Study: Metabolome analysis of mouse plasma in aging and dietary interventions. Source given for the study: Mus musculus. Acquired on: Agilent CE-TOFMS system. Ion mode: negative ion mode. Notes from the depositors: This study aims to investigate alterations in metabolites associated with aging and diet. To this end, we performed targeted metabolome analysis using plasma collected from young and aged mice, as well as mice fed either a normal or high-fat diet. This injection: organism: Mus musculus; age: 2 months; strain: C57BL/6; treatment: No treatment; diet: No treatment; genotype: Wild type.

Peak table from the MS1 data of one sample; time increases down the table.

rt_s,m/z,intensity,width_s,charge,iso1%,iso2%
338,92.134,9.9e3,6,-,-,-
338,58.969,4.3e3,9,-,-,-
338,60.837,2.6e3,9,-,-,-
338,61.652,1.6e3,5,-,-,-
339,155.001,1.7e3,38,-,-,-
339,394.979,1.5e3,90,-,-,-
340,60.122,8.5e3,9,-,-,-
340,59.951,7.3e3,7,-,-,-
341,61.160,2.7e3,3,-,-,-
341,92.460,2.1e3,7,-,-,-
342,61.438,2.0e3,7,-,-,-
342,121.523,1.9e3,6,-,-,-
342,61.401,1.8e3,7,-,-,-
343,60.186,6.5e3,11,-,-,-
343,120.276,5.4e3,9,-,-,-
343,60.574,3.6e3,6,-,-,-
344,60.760,3.0e3,4,-,-,-
344,58.662,4.0e3,5,-,-,-
344,60.556,3.6e3,5,-,-,-
344,61.091,3.3e3,14,-,-,-
344,61.114,2.9e3,9,-,-,-
344,118.681,1.8e3,5,-,-,-
345,106.023,1.8e3,13,-,-,-
346,92.164,5.3e3,7,-,-,-
346,58.875,4.2e3,4,-,-,-
346,120.513,3.9e3,5,-,-,-
346,120.909,2.5e3,7,-,-,-
346,61.283,2.1e3,5,-,-,-
346,61.492,1.8e3,5,-,-,-
346,61.643,1.6e3,5,-,-,-
347,119.531,1.6e4,7,-,-,-
347,60.167,6.7e3,5,-,-,-
347,58.938,4.6e3,12,-,-,-
347,121.242,2.2e3,7,-,-,-
348,121.613,1.8e3,6,-,-,-
348,89.998,4.5e3,52,-,-,-
348,120.595,3.5e3,5,-,-,-
348,61.374,1.9e3,5,-,-,-
348,682.022,1.7e3,41,-,-,-
348,121.735,1.5e3,7,-,-,-
349,121.357,2.1e3,8,-,-,-
350,118.068,2.0e3,4,-,-,-
350,118.479,1.8e3,6,-,-,-
350,61.556,1.7e3,5,-,-,-
350,60.620,3.4e3,6,-,-,-
350,294.983,2.2e3,6,-,-,-
350,96.975,1.5e3,7,-,-,-
352,121.620,1.6e3,4,-,-,-
352,60.842,2.7e3,7,-,-,-
352,150.046,2.0e3,9,-,-,-
353,59.609,1.6e4,7,-,-,-
353,120.213,7.3e3,7,-,-,-
353,92.215,4.2e3,7,-,-,-
353,118.960,1.7e3,7,-,-,-
354,62.027,2.3e3,7,-,-,-
354,106.020,2.0e3,79,-,-,-
354,92.483,1.8e3,3,-,-,-
354,92.539,1.7e3,5,-,-,-
354,119.518,1.7e4,5,-,-,-
354,61.119,2.6e3,7,-,-,-
355,121.267,2.2e3,6,-,-,-
356,60.565,3.5e3,6,-,-,-
356,61.675,1.6e3,9,-,-,-
356,60.186,6.2e3,5,-,-,-
356,61.091,3.1e3,9,-,-,-
357,60.647,3.3e3,6,-,-,-
358,120.271,5.3e3,6,-,-,-
358,58.626,3.7e3,7,-,-,-
359,60.965,2.4e3,6,-,-,-
359,61.169,2.4e3,6,-,-,-
359,120.948,2.3e3,8,-,-,-
360,92.216,4.1e3,3,-,-,-
361,59.981,1.5e4,13,-,-,-
361,59.762,1.1e4,9,-,-,-
361,118.479,1.8e3,5,-,-,-
361,96.975,1.5e3,26,-,-,-
362,61.511,1.8e3,9,-,-,-
363,60.150,7.2e3,7,-,-,-
363,89.995,4.9e3,11,-,-,-
363,118.605,1.8e3,8,-,-,-
363,58.880,4.2e3,5,-,-,-
363,118.580,1.7e3,9,-,-,-
363,121.743,1.6e3,7,-,-,-
364,121.139,2.8e3,8,-,-,-
364,91.039,2.4e3,5,-,-,-
364,121.729,1.5e3,6,-,-,-
365,92.483,2.2e3,6,-,-,-
365,118.415,1.8e3,3,-,-,-
366,119.532,1.6e4,6,-,-,-
366,60.810,2.8e3,5,-,-,-
366,118.820,1.7e3,6,-,-,-
366,86.001,1.5e3,31,-,-,-
367,60.344,4.8e3,3,-,-,-
367,60.615,3.5e3,6,-,-,-
367,60.756,3.0e3,5,-,-,-
367,120.475,3.9e3,4,-,-,-
368,59.690,1.2e4,7,-,-,-
368,58.715,3.9e3,5,-,-,-
368,92.264,3.4e3,3,-,-,-
368,121.710,1.5e3,6,-,-,-
369,89.998,4.7e3,23,-,-,-
370,122.040,2.9e3,5,-,-,-
370,61.110,2.8e3,10,-,-,-
370,61.278,2.1e3,5,-,-,-
370,61.538,1.7e3,7,-,-,-
370,682.013,1.7e3,12,-,-,-
371,58.742,4.1e3,5,-,-,-
371,121.344,2.1e3,5,-,-,-
371,119.977,6.5e3,7,-,-,-
371,60.457,4.2e3,8,-,-,-
371,118.352,2.0e3,6,-,-,-
372,59.817,9.8e3,7,-,-,-
372,120.922,2.4e3,5,-,-,-
372,118.466,2.0e3,9,-,-,-
373,60.565,3.7e3,5,-,-,-
373,61.091,3.2e3,23,-,-,-
373,60.114,8.3e3,5,-,-,-
373,61.465,1.8e3,5,-,-,-
374,121.614,1.6e3,4,-,-,-
375,92.293,3.3e3,7,-,-,-
375,682.023,1.5e3,7,-,-,-
375,120.175,7.5e3,5,-,-,-
375,122.043,2.8e3,8,-,-,-
376,58.943,4.4e3,5,-,-,-
376,61.529,1.8e3,9,-,-,-
377,59.834,9.3e3,7,-,-,-
377,124.037,2.4e3,21,-,-,-
377,121.678,1.5e3,4,-,-,-
377,58.858,4.1e3,6,-,-,-
377,58.969,4.1e3,6,-,-,-
378,59.984,1.5e4,29,-,-,-
378,92.215,4.3e3,16,-,-,-
378,61.196,2.3e3,5,-,-,-
379,120.986,2.4e3,9,-,-,-
379,121.293,2.1e3,5,-,-,-
379,92.606,1.5e3,6,-,-,-
379,96.971,1.5e3,13,-,-,-
379,60.168,6.6e3,7,-,-,-
379,60.756,3.0e3,5,-,-,-
381,92.427,2.4e3,7,-,-,-
381,121.434,1.8e3,6,-,-,-
381,118.897,1.7e3,11,-,-,-
384,59.722,1.1e4,4,-,-,-
384,92.242,4.0e3,6,-,-,-
384,150.046,1.7e3,25,-,-,-
385,58.902,4.2e3,6,-,-,-
385,121.139,2.8e3,9,-,-,-
385,121.319,2.0e3,7,-,-,-
386,61.597,1.6e3,5,-,-,-
387,60.901,2.6e3,6,-,-,-
387,59.605,1.6e4,5,-,-,-
387,119.748,9.5e3,4,-,-,-
389,91.037,1.7e3,8,-,-,-
390,92.144,1.0e4,8,-,-,-
390,58.969,4.1e3,7,-,-,-
390,118.074,1.8e3,3,-,-,-
391,60.846,2.9e3,11,-,-,-
391,123.991,2.1e3,22,-,-,-
391,61.720,1.5e3,7,-,-,-
391,120.449,4.1e3,7,-,-,-
391,118.264,2.1e3,10,-,-,-
392,137.045,1.9e3,15,-,-,-
392,118.757,1.6e3,5,-,-,-
393,294.977,2.4e3,19,-,-,-
393,61.319,2.0e3,7,-,-,-
393,61.447,1.9e3,4,-,-,-
393,61.529,1.7e3,6,-,-,-
393,58.733,4.0e3,4,-,-,-
393,61.702,1.6e3,5,-,-,-
394,59.928,7.8e3,5,-,-,-
394,118.542,1.8e3,3,-,-,-
395,121.588,1.6e3,6,-,-,-
395,60.574,3.6e3,5,-,-,-
395,60.602,3.5e3,5,-,-,-
395,61.091,3.2e3,21,-,-,-
396,59.879,8.5e3,12,-,-,-
396,60.756,3.0e3,5,-,-,-
396,137.041,1.9e3,6,-,-,-
396,118.631,1.8e3,9,-,-,-
397,60.280,5.5e3,7,-,-,-
397,60.624,3.6e3,4,-,-,-
397,92.343,2.9e3,7,-,-,-
397,60.873,2.6e3,7,-,-,-
397,150.045,1.8e3,8,-,-,-
397,61.593,1.6e3,5,-,-,-
398,59.593,1.7e4,5,-,-,-
398,124.041,2.0e3,4,-,-,-
398,121.530,1.8e3,7,-,-,-
399,118.017,1.7e3,5,-,-,-
399,119.614,1.4e4,3,-,-,-
399,120.974,2.4e3,7,-,-,-
399,118.504,1.8e3,7,-,-,-
399,118.890,1.5e3,3,-,-,-
400,61.283,2.2e3,5,-,-,-
401,73.029,1.5e3,21,-,-,-
401,118.175,2.0e3,5,-,-,-
402,59.981,1.4e4,4,-,-,-
402,120.245,5.6e3,17,-,-,-
402,58.826,4.3e3,4,-,-,-
402,58.644,3.7e3,3,-,-,-
